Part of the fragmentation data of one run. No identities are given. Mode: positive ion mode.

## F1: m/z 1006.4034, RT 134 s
83.0499 16
181.0259 8
189.0314 5
195.0422 44
313.1209 5
369.1817 6
439.1290 25
495.1915 100
496.1955 13

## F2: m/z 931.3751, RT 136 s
437.1944 20
517.1740 100
518.1773 14

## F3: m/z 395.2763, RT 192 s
59.0613 46
395.2773 100

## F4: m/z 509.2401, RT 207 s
141.1276 4
423.2724 20
437.2880 100
438.2917 20
459.2496 9
473.2646 22
474.2672 4
509.2414 64

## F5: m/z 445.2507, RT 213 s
59.0612 44
407.2772 100
408.2806 54
409.2840 10
445.2513 64

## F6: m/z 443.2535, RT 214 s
59.0613 12
407.2773 100
408.2809 20
443.2541 62

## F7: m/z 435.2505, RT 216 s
59.0612 22
63.9000 2
91.9274 2
91.9323 5
154.8281 2
248.9501 2
341.9535 2
429.6646 2
435.2516 100

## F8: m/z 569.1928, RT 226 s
59.0613 31
84.9120 100
89.0604 4
569.1940 15

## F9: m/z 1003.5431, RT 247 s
367.2459 31
659.2882 100
660.2913 24

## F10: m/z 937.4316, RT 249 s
184.0739 8
301.1413 84
302.1435 6
659.2881 100
660.2899 23

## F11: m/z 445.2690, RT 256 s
59.0606 4
409.2929 100
410.2963 18
445.2697 46

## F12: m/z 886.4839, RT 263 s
86.0970 6
91.9330 10
184.0737 28
190.1227 5
218.1544 100
219.1572 9
669.3370 9

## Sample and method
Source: Homo sapiens
Acquired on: Q-Exactive
Preparation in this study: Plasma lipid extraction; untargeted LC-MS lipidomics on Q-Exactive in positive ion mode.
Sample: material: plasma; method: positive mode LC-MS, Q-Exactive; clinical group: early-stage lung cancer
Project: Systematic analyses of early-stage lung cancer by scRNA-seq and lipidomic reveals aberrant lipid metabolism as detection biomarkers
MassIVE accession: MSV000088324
